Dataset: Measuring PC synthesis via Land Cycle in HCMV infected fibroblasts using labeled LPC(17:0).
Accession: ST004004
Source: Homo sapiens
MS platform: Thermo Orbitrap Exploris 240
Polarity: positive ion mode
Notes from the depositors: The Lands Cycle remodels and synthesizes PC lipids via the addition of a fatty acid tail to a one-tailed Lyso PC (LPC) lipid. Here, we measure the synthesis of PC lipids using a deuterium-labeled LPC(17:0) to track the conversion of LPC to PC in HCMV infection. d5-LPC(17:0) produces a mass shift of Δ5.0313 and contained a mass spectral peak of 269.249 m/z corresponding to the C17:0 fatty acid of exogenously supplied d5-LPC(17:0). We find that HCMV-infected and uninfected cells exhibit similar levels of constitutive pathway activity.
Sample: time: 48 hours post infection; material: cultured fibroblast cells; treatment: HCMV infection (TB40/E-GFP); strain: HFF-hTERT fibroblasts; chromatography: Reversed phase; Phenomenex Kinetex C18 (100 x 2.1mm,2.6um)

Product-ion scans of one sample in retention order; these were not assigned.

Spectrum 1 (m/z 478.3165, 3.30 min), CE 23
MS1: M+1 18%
	120.1467 / 64
	187.1929 / 69
	187.9984 / 56
	202.0893 / 100
	202.8251 / 60
	205.8853 / 54
	367.4120 / 56

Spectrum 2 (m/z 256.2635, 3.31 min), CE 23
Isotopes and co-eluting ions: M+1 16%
	256.2632 / 100

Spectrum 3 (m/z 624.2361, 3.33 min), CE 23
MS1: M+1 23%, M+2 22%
	255.0115 / 100
	255.7998 / 91
	268.8352 / 79
	498.7306 / 96
	543.7687 / 78

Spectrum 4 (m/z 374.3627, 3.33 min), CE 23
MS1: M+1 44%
	78.9611 / 3
	163.0626 / 4
	228.9716 / 4
	286.9659 / 4
	374.3628 / 100

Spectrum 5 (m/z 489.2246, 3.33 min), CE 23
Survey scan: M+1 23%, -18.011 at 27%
	57.0311 / 5
	94.8752 / 6
	202.0894 / 12
	203.0698 / 7
	228.9635 / 7
	291.6922 / 5
	440.0731 / 6
	472.3397 / 6
	489.2245 / 100

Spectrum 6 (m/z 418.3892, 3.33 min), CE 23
	51.9134 / 8
	60.9160 / 8
	97.1054 / 7
	150.8543 / 8
	170.8256 / 8
	205.2027 / 8
	237.1709 / 8
	285.8815 / 9
	306.6934 / 8
	418.3891 / 100

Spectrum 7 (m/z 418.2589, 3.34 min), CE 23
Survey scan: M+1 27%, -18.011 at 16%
	52.0652 / 52
	70.8807 / 58
	124.9302 / 56
	202.0895 / 100
	225.7822 / 46
	313.2487 / 61
	358.2200 / 53

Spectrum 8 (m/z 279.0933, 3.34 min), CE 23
	59.8870 / 5
	60.0164 / 5
	63.9478 / 4
	80.9483 / 5
	88.9784 / 5
	147.0318 / 4
	152.0470 / 4
	279.0931 / 100

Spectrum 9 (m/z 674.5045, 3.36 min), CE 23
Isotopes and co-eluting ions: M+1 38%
	84.8936 / 20
	117.0912 / 23
	202.0677 / 17
	202.0773 / 100
	229.1742 / 18
	386.3156 / 20
	451.3755 / 20
	526.9354 / 16

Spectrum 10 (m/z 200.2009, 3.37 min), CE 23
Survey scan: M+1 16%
	88.0757 / 1
	200.2009 / 100

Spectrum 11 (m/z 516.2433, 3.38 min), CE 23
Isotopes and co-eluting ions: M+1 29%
	60.0445 / 1
	64.0675 / 1
	73.9333 / 1
	142.0786 / 1
	180.7876 / 1
	202.0776 / 4
	256.1414 / 1
	324.9568 / 1
	506.2802 / 1
	516.2432 / 100

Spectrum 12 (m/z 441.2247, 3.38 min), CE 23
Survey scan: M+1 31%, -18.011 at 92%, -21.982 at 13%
	96.8835 / 3
	176.8010 / 3
	202.0778 / 19
	228.9649 / 4
	423.1558 / 3
	441.2242 / 100

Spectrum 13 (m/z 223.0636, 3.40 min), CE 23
	99.9497 / 10
	130.9515 / 10
	202.0779 / 67
	217.8796 / 11
	223.0634 / 100

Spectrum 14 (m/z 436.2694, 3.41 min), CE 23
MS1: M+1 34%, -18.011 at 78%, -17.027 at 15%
	70.0715 / 79
	83.9313 / 84
	88.9783 / 94
	137.9220 / 83
	212.0701 / 88
	228.9612 / 100
	245.8470 / 86
	278.1447 / 83

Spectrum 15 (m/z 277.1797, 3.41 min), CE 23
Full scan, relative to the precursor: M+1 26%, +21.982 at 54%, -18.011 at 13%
	72.9225 / 5
	277.1794 / 100

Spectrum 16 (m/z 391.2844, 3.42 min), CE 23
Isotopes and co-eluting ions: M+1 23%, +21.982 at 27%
	64.9912 / 80
	131.8773 / 91
	188.9874 / 100
	206.9356 / 88
	225.8648 / 94
	284.0619 / 94

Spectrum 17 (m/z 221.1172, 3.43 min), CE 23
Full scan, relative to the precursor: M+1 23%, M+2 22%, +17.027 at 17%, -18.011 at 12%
	90.9766 / 10
	162.1549 / 3
	193.1226 / 3
	221.1172 / 100

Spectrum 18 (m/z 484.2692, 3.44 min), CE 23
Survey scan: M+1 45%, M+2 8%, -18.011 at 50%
	88.9781 / 100
	92.9047 / 75
	196.1300 / 76
	249.9812 / 74
	416.0211 / 86

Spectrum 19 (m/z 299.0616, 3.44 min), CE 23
	58.0067 / 29
	103.0824 / 32
	199.0731 / 100
	217.8165 / 39
	225.1272 / 70
	228.9648 / 56
	299.0626 / 38

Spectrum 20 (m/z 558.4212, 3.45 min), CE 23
	202.0894 / 100
	223.8109 / 47
	320.0022 / 42
	444.4424 / 61

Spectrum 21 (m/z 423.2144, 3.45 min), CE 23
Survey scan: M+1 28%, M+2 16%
	50.9926 / 5
	79.9282 / 6
	99.0069 / 5
	184.9816 / 5
	240.1593 / 6
	423.2142 / 100

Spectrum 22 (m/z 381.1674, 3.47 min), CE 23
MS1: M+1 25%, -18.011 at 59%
	55.0805 / 5
	114.0894 / 6
	127.9117 / 6
	163.1573 / 6
	188.1113 / 5
	202.0659 / 11
	228.9634 / 8
	293.3628 / 5
	381.1674 / 100

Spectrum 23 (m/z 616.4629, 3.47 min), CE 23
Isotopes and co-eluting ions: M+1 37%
	86.8891 / 70
	98.1084 / 79
	120.8372 / 71
	122.8647 / 67
	228.9658 / 100
	280.2697 / 63
	329.2070 / 64

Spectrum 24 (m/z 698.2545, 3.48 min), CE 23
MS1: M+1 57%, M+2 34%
	228.9648 / 100
	453.9097 / 67
	483.1845 / 55
	543.9493 / 63

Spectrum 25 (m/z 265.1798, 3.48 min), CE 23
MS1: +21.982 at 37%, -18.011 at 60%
	71.9307 / 11
	77.9115 / 11
	79.9580 / 12
	85.1113 / 12
	121.8610 / 11
	145.0000 / 13
	164.2013 / 12
	202.0894 / 20
	265.1791 / 100

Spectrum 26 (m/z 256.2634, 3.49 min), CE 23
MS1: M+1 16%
	256.2632 / 100

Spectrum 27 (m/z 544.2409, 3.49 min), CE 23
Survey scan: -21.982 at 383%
	67.0333 / 6
	68.9428 / 6
	89.1197 / 8
	194.0966 / 7
	299.9099 / 7
	484.8790 / 7
	529.8957 / 8
	544.2400 / 100

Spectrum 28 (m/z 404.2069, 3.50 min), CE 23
	53.7649 / 79
	58.2136 / 76
	59.1402 / 75
	60.7820 / 86
	66.9518 / 77
	67.5187 / 82
	87.5703 / 79
	103.1782 / 78
	185.3562 / 100
	200.4181 / 77
	228.9662 / 90

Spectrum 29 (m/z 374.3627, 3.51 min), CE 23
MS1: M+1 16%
	107.9039 / 4
	226.9630 / 4
	228.9675 / 5
	246.9271 / 4
	346.7592 / 3
	374.3636 / 100

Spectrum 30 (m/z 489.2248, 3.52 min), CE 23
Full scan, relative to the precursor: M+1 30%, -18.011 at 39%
	76.0409 / 6
	161.9961 / 5
	180.0225 / 5
	198.2239 / 5
	231.7858 / 5
	259.0775 / 5
	273.1412 / 4
	295.2067 / 5
	325.3935 / 5
	359.3975 / 5
	393.0827 / 5
	483.7249 / 5
	489.2249 / 100
